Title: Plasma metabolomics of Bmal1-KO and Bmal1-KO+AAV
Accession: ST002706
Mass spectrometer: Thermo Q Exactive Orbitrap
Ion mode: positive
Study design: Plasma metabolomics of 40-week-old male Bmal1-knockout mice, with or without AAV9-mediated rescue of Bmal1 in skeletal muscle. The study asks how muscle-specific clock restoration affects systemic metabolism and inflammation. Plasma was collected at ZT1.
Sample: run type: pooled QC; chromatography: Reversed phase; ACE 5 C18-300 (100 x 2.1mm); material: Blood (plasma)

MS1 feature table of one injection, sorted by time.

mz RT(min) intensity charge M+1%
118.032 1.10 3.0e5 - -
257.146 1.10 1.7e5 - -
291.043 1.10 1.7e5 - -
90.037 1.10 8.6e4 - -
163.013 1.10 6.7e4 - -
157.077 1.10 4.4e4 - -
321.973 1.10 3.4e4 - -
85.085 1.10 3.1e4 - -
113.030 1.10 1.8e5 - -
90.028 1.10 1.3e5 - -
112.534 1.10 1.2e5 - -
89.532 1.10 8.1e4 - -
135.537 1.10 4.1e4 - -
167.070 1.10 3.9e4 - -
161.994 1.11 3.4e4 - -
141.071 1.11 6.5e4 - -
146.961 1.12 9.0e4 - -
164.115 1.12 3.9e4 - -
191.104 1.12 3.7e4 - -
185.983 1.12 1.8e5 - -
135.117 1.12 7.1e4 - -
155.974 1.12 6.3e4 - -
158.972 1.12 5.2e4 - -
108.053 1.12 4.8e4 - -
167.055 1.12 4.0e4 - -
198.087 1.13 1.4e5 - -
181.950 1.13 3.4e4 - -
289.118 1.13 1.2e5 1 10
267.137 1.14 1.4e5 1 12
259.108 1.14 2.8e4 - -
237.126 1.14 1.4e5 1 13
236.938 1.16 6.9e4 - -
180.989 1.16 4.9e4 - -
96.531 1.16 3.2e4 - -
91.028 1.17 7.0e4 - -
90.977 1.18 3.9e4 - -
257.146 1.19 1.6e5 1 10
102.034 1.21 5.3e4 - -
114.956 1.21 2.8e4 - -
80.050 1.23 4.7e4 - -
